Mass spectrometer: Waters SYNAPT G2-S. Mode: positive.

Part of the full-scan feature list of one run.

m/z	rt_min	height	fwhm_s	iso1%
315.195	6.76	5.4e2	60	-
465.210	6.84	1.8e3	13	-
355.173	6.84	1.1e3	29	-
393.225	6.84	8.1e2	61	-
305.174	6.84	7.6e2	40	-
353.195	6.84	7.2e2	66	-
323.184	6.90	1.8e3	54	-
144.992	6.90	1.5e3	22	-
391.209	6.90	1.5e3	25	-
207.176	6.90	1.4e3	29	-
395.168	6.90	1.3e3	20	-
521.271	6.90	1.2e3	22	-
439.229	6.90	1.1e3	41	-
347.184	6.90	1.1e3	61	-
425.216	6.90	6.6e2	29	-
589.300	6.90	6.0e2	32	-
123.081	6.90	5.4e2	36	-
291.158	6.98	1.7e3	49	-
203.107	6.98	1.2e3	20	-
309.206	6.98	1.1e3	22	-
467.224	6.98	1.1e3	28	-
381.316	6.98	1.0e3	13	-
541.295	6.98	6.2e2	37	-
317.213	6.98	5.9e2	45	-
455.225	7.04	1.5e3	29	-
379.212	7.04	1.2e3	24	-
265.142	7.04	1.1e3	15	-
229.158	7.04	7.4e2	20	-
331.190	7.12	1.0e3	20	-
162.113	7.12	7.0e2	20	-
259.170	7.12	6.6e2	17	-
282.223	7.12	6.2e2	20	-
140.993	7.18	5.1e2	32	-
105.072	7.18	4.9e2	28	-
481.237	7.18	3.2e2	33	-
535.248	7.24	1.2e3	15	-
469.241	7.24	1.2e3	33	-
339.180	7.24	7.4e2	20	-
471.256	7.24	7.0e2	23	-
178.124	7.24	3.0e2	28	-
208.944	7.24	2.1e2	36	-
431.264	7.32	7.0e2	28	-
493.240	7.32	4.1e2	33	-
375.215	7.32	3.4e2	40	-
335.184	7.37	8.9e2	21	-
217.032	7.37	8.1e2	12	-
495.260	7.37	5.0e2	32	-
181.073	7.37	4.2e2	56	-
110.010	7.37	2.4e2	36	-
441.187	7.45	7.5e2	16	-
201.957	7.45	4.6e2	56	-
517.242	7.45	2.5e2	25	-
405.224	7.51	1.8e3	15	-
464.283	7.51	1.5e3	33	40
504.274	7.51	7.5e2	23	33
144.994	7.51	4.1e2	36	-
319.226	7.51	3.5e2	33	-
141.959	7.51	3.2e2	43	-
537.305	7.59	1.1e3	12	-
184.888	7.59	5.2e2	43	-
497.273	7.59	3.7e2	25	-
323.184	7.65	1.2e3	28	-
329.174	7.65	1.0e3	25	-
112.968	7.65	3.6e2	104	-
209.155	7.65	2.9e2	23	-
343.186	7.65	2.6e2	41	-
339.251	7.71	8.7e2	15	-
421.220	7.78	1.5e3	23	-
367.210	7.78	8.9e2	36	-
443.202	7.78	7.5e2	20	-
293.174	7.78	7.4e2	23	-
280.097	7.78	3.3e2	41	-
287.160	7.78	3.2e2	24	-
526.257	7.84	5.3e2	48	-
538.312	7.84	3.0e2	20	-
101.964	7.84	2.8e2	52	-
233.080	7.84	2.5e2	28	-
331.211	7.84	1.9e2	43	-
329.210	7.92	1.5e3	13	-
251.164	7.92	8.8e2	24	-
105.071	7.92	6.2e2	24	-
102.955	7.92	4.6e2	72	-
288.922	7.92	4.0e2	60	-
273.093	7.98	2.9e2	36	-
337.200	7.98	2.7e2	31	-
309.167	7.98	2.1e2	28	-
227.126	7.98	2.0e2	43	-
345.205	8.06	1.5e3	15	11
381.262	8.06	8.8e2	20	-
493.219	8.06	8.2e2	20	-
361.151	8.06	3.4e2	48	-
116.973	8.06	3.4e2	91	-
187.149	8.06	3.0e2	20	-
323.163	8.11	1.0e3	16	-
351.216	8.11	8.9e2	20	-
325.198	8.11	3.7e2	28	-
189.115	8.11	2.7e2	24	-
331.188	8.11	2.6e2	36	-
108.069	8.11	2.2e2	56	-
271.169	8.17	4.5e2	16	-
331.224	8.17	3.2e2	23	-
283.189	8.17	3.1e2	20	-
116.963	8.17	1.9e2	43	-
249.184	8.25	1.1e3	31	-
367.246	8.25	1.1e3	13	-
291.194	8.25	3.6e2	43	-
271.189	8.31	1.6e3	28	-
436.346	8.31	9.1e2	28	-
117.960	8.31	8.9e2	153	-
165.992	8.31	6.6e2	64	-
317.211	8.31	4.5e2	41	-
362.927	8.39	2.5e2	31	-
315.177	8.39	2.5e2	35	-
295.226	8.39	2.1e2	28	-
658.883	8.44	1.8e3	16	-
834.484	8.44	1.3e3	25	-
699.929	8.44	1.0e3	13	-
732.412	8.44	1.0e3	13	44
385.177	8.44	9.2e2	28	-
614.856	8.44	8.9e2	16	51
100.511	8.44	7.1e2	112	-
321.204	8.44	7.0e2	20	-
126.961	8.44	6.9e2	104	-
171.098	8.44	3.1e2	25	-
429.238	8.44	3.1e2	40	-
149.082	8.44	2.2e2	23	-
360.363	8.52	1.0e3	12	-
293.210	8.52	7.0e2	28	-
315.195	8.52	4.2e2	40	-
134.070	8.52	3.1e2	76	-
600.330	8.52	2.9e2	23	-
101.966	8.52	2.2e2	48	-
385.182	8.58	7.5e2	77	-
301.163	8.58	3.0e2	35	-
221.117	8.58	2.9e2	40	-
309.206	8.58	2.3e2	23	-
243.885	8.64	3.7e2	40	-
247.168	8.64	3.3e2	25	-
124.965	8.72	1.5e3	116	-
395.241	8.72	1.3e3	20	-
623.377	8.72	1.1e3	16	-
473.312	8.72	7.6e2	25	-
157.086	8.72	2.6e2	45	-
727.434	8.78	1.2e3	17	-
571.313	8.78	9.7e2	16	-
379.245	8.78	8.6e2	32	-
383.184	8.78	5.9e2	16	-
132.057	8.78	3.3e2	64	-
317.118	8.85	1.7e3	25	-
277.215	8.85	1.7e3	21	-
227.201	8.85	1.4e3	12	-
174.091	8.85	6.4e2	60	-
319.225	8.85	3.4e2	36	-
504.826	8.91	1.8e3	12	-
508.387	8.91	7.6e2	17	-
143.960	8.91	4.2e2	173	-
716.423	8.99	1.3e3	15	-
694.913	8.99	1.2e3	15	-
826.489	8.99	1.0e3	12	-
628.372	8.99	5.8e2	32	-
311.128	8.99	4.8e2	88	-
550.431	9.05	1.7e3	20	-
743.435	9.05	1.7e3	12	-
672.398	9.05	1.6e3	24	-
291.229	9.05	1.5e3	32	-
321.240	9.05	1.1e3	20	-
650.384	9.05	1.1e3	15	-
343.223	9.05	1.1e3	24	-
702.396	9.05	8.1e2	15	-
362.925	9.05	4.7e2	25	-
133.976	9.05	3.5e2	68	-
133.064	9.11	1.6e3	133	-
345.238	9.11	1.1e3	24	-
347.198	9.11	1.1e3	17	-
405.172	9.11	3.3e2	96	-
366.242	9.19	1.8e3	13	-
174.087	9.19	5.6e2	28	-
349.235	9.19	5.4e2	32	-
399.215	9.25	1.3e3	17	-
619.439	9.25	9.2e2	33	-
307.224	9.25	4.6e2	21	-
677.480	9.33	1.8e3	17	-
305.246	9.33	1.1e3	25	-
399.270	9.33	5.4e2	24	-
413.228	9.33	4.8e2	25	-
779.547	9.39	1.0e3	12	-
589.427	9.39	8.0e2	17	-
413.289	9.39	6.4e2	33	-
194.120	9.39	6.0e2	28	-
343.173	9.39	5.3e2	85	-
151.097	9.39	5.1e2	48	-
308.208	9.39	3.7e2	65	-
375.248	9.39	3.3e2	48	-
557.094	9.47	1.6e3	25	-
735.522	9.47	1.4e3	20	-
337.105	9.47	1.3e3	169	25
355.247	9.47	1.2e3	24	-
558.096	9.47	9.7e2	15	-
559.094	9.47	9.6e2	15	-
496.330	9.47	9.4e2	15	-
